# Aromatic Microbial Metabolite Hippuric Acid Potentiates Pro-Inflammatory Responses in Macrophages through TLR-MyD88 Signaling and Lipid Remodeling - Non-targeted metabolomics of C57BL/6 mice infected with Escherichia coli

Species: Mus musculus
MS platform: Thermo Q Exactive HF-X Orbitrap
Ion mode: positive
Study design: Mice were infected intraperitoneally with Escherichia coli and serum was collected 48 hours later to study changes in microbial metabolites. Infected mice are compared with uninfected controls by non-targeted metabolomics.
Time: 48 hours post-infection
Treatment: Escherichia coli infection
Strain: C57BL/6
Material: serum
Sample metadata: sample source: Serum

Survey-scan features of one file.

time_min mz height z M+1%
9.28 176.1034 1.0e7 1 6
9.30 162.0764 3.8e7 1 6
9.30 222.0799 8.2e6 1 8
9.32 144.0659 1.5e7 - -
9.32 158.1544 9.0e6 1 9
9.32 122.0815 6.9e6 1 5
9.36 132.0771 1.9e7 - -
9.38 162.0765 1.0e8 1 7
9.38 184.0738 2.7e7 1 5
9.40 106.0502 1.1e7 - -
9.42 227.1143 3.1e7 1 11
9.42 76.0395 1.1e7 - -
9.42 194.0851 7.4e6 1 7
9.45 212.0956 1.0e8 1 8
9.45 106.0502 3.2e7 1 3
9.45 104.0709 2.3e7 1 5
9.45 118.0866 6.7e6 - -
9.47 118.0614 1.0e7 - -
9.49 110.0573 1.1e7 - -
9.49 176.1034 1.1e7 - -
9.51 106.0502 3.1e7 1 3
9.57 134.0451 7.4e6 1 4
9.62 176.1034 1.8e8 1 0
9.62 159.0768 6.7e7 1 6
9.62 177.1067 1.2e7 1 3
9.62 113.0712 9.5e6 1 5
9.74 176.0672 4.2e7 1 5
9.81 212.0956 4.8e7 - -
9.85 241.0315 1.2e7 1 6
9.87 104.0709 1.4e7 - -
9.91 212.0956 4.5e7 - -
9.98 104.0709 1.5e7 - -
10.12 212.0956 5.2e7 - -
10.19 104.0709 1.1e7 - -
10.30 212.0956 5.0e7 - -
10.46 104.0709 1.2e7 - -
10.97 176.9717 8.7e6 - -
11.04 176.9716 6.4e7 - -
11.17 176.9717 1.0e8 1 1
11.17 212.0956 4.6e7 - -
11.19 193.9983 5.1e7 - -
11.19 113.1638 1.9e7 - -
11.21 104.1072 1.8e7 - -
11.23 210.0614 2.5e7 1 6
11.29 193.9983 4.9e7 - -
11.30 113.1638 1.1e8 - -
11.34 352.9357 2.3e7 - -
11.36 113.1638 2.1e8 - -
11.42 104.1072 2.6e8 1 0
11.42 113.1637 2.3e8 1 4
11.42 105.1106 1.5e7 1 2
11.53 104.1072 1.4e8 - -
11.64 212.0956 4.8e7 - -
11.92 176.9717 6.1e7 - -
12.02 203.1508 7.9e6 1 7
12.07 62.0604 6.9e6 1 3
12.32 193.9983 2.7e7 - -
12.34 189.1602 2.2e7 1 9
12.43 176.9717 5.5e7 - -
12.43 193.9983 2.7e7 - -
12.49 212.0956 4.8e7 - -
12.56 193.9983 2.6e7 - -
12.60 212.0956 4.4e7 - -
12.66 212.0956 5.0e7 - -
12.67 176.9717 5.2e7 - -
12.82 212.0956 4.8e7 - -
12.82 133.0975 1.2e7 1 5
12.84 193.9984 2.3e7 - -
12.84 116.0710 6.6e6 1 5
12.88 176.9717 4.8e7 - -
12.88 156.0772 1.3e7 - -
12.96 176.9717 4.8e7 - -
12.96 193.9983 2.4e7 - -
13.14 137.0713 6.9e6 1 7
13.16 212.0956 5.0e7 - -
13.16 156.0772 1.8e7 - -
13.31 176.9717 4.8e7 - -
13.31 193.9984 2.4e7 - -
13.31 156.0772 2.0e7 - -
13.31 149.0238 6.1e6 - -
13.47 147.1132 2.0e7 - -
13.52 147.1131 3.6e7 1 7
13.52 156.0772 2.7e7 1 7
13.52 165.0885 6.8e6 - -
13.56 212.0956 6.0e7 - -
13.56 130.0866 1.2e7 1 6
13.60 147.1133 3.6e7 1 7
13.63 212.0956 5.6e7 1 0
13.63 176.9717 4.5e7 - -
13.75 193.9984 2.2e7 - -
13.84 156.0772 1.7e7 - -
13.86 212.0956 4.8e7 - -
13.90 176.9717 4.6e7 - -
13.94 212.0956 4.8e7 - -
13.94 185.1277 1.1e7 - -
13.96 149.0238 6.2e6 - -
14.03 175.1195 6.6e7 1 6
14.03 185.1277 2.1e7 - -
14.11 212.0956 4.7e7 - -
14.13 156.0772 1.3e7 - -
